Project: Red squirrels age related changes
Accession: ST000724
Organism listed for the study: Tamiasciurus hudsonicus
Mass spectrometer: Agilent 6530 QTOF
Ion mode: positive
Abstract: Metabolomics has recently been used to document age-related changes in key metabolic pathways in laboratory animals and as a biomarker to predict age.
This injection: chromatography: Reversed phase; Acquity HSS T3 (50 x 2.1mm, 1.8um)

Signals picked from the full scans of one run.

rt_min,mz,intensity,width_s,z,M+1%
26.98,898.754,3.3e3,11,-,-
26.99,872.655,8.4e3,8,-,-
26.99,695.576,7.4e3,49,1,55
26.99,670.564,3.7e3,53,-,-
26.99,840.700,3.5e3,9,1,40
27.00,894.726,5.4e3,37,-,-
27.01,851.688,1.8e4,11,-,-
27.03,902.768,5.5e3,17,-,-
27.03,839.699,5.4e3,8,-,-
27.03,726.624,3.5e3,7,-,-
27.03,923.751,3.4e3,28,-,-
27.03,885.732,3.3e3,9,-,-
27.04,876.781,1.3e4,37,1,61
27.04,955.770,3.4e3,39,-,-
27.06,849.686,5.2e3,4,-,-
27.06,893.723,8.3e3,40,-,-
27.06,789.683,7.8e3,8,1,57
27.06,874.687,6.8e3,17,-,-
27.06,743.562,4.3e3,15,1,59
27.06,758.221,3.0e3,6,1,73
27.07,827.700,2.3e4,7,1,52
27.07,878.780,3.2e3,23,-,-
27.08,849.679,5.3e3,12,-,-
27.08,339.290,4.5e3,6,1,24
27.08,763.180,4.1e3,7,-,-
27.08,764.177,3.3e3,7,-,-
27.09,638.572,1.2e4,7,1,46
27.09,666.606,7.6e3,7,-,-
27.09,705.557,4.2e3,5,-,-
27.10,603.536,1.9e4,7,1,44
27.10,182.971,5.7e3,157,-,-
27.10,330.249,4.9e3,6,2,46
27.10,725.550,3.9e3,25,-,-
27.11,826.670,5.2e3,11,-,-
27.11,924.782,3.5e3,74,-,-
27.11,652.588,3.1e3,8,1,55
27.11,646.539,3.8e3,7,-,-
27.12,668.542,2.9e3,4,-,-
27.13,693.545,3.1e3,8,1,63
27.14,885.710,3.2e3,9,-,-
27.16,420.320,9.8e3,9,2,60
27.16,896.616,5.7e3,7,-,-
27.19,837.683,6.9e3,7,1,56
27.20,900.689,3.0e3,3,-,-
27.21,923.744,3.9e3,8,-,-
27.22,815.700,1.3e4,10,1,53
27.24,874.703,3.7e3,39,-,-
27.27,908.775,1.6e4,130,-,-
27.27,902.796,5.2e3,26,-,-
27.31,735.579,1.1e4,28,1,56
27.31,909.769,7.6e3,48,-,-
27.31,656.598,4.0e3,7,1,51
27.33,828.702,5.4e3,10,-,-
27.37,899.715,3.1e3,3,-,-
27.38,878.721,6.2e3,3,-,-
27.38,696.593,3.4e3,4,1,72
27.41,898.704,3.8e3,5,-,-
27.41,899.703,3.7e3,6,-,-
27.42,917.728,5.3e3,82,1,64
27.42,879.731,3.7e3,7,-,-
27.43,751.567,3.2e3,29,-,-
27.45,834.680,1.3e4,7,1,64
27.46,812.695,6.0e3,8,-,-
27.46,696.609,3.4e3,8,-,-
27.46,720.628,3.0e3,37,-,-
27.49,734.645,7.5e3,39,-,-
27.51,368.340,3.6e3,20,-,-
27.52,631.530,3.4e3,8,1,49
27.53,696.612,3.7e3,16,-,-
27.54,852.693,8.2e3,15,1,65
27.56,367.337,1.1e4,19,-,-
27.56,876.757,9.4e3,24,-,-
27.56,573.429,5.6e3,8,1,41
27.56,647.578,5.0e3,18,1,50
27.57,727.564,2.3e4,10,1,51
27.57,710.645,7.4e3,23,-,-
27.58,604.600,8.3e3,7,1,41
27.59,644.596,1.2e4,7,1,45
27.59,622.615,1.2e4,7,1,47
27.64,895.734,3.1e3,36,-,-
27.65,828.703,4.2e3,9,-,-
27.69,911.733,1.4e4,27,1,61
27.71,902.795,4.3e3,19,-,-
27.75,735.633,3.5e3,17,-,-
27.79,672.588,9.1e3,11,1,39
27.79,630.619,7.7e3,7,1,50
27.81,648.629,1.5e4,7,1,52
27.84,803.693,3.2e3,9,-,-
27.86,823.679,1.7e4,44,1,59
27.86,953.762,7.6e3,84,-,-
27.86,909.773,7.3e3,17,-,-
27.86,955.770,3.8e3,25,-,-
27.87,727.564,1.6e4,9,1,55
27.88,932.781,4.0e3,66,-,-
27.89,899.733,4.7e3,21,-,-
27.89,957.776,3.0e3,73,1,59
27.90,898.771,3.8e3,19,-,-
27.90,926.804,3.1e3,38,-,-
27.93,743.560,4.1e3,22,1,58
27.93,910.773,3.0e3,4,-,-
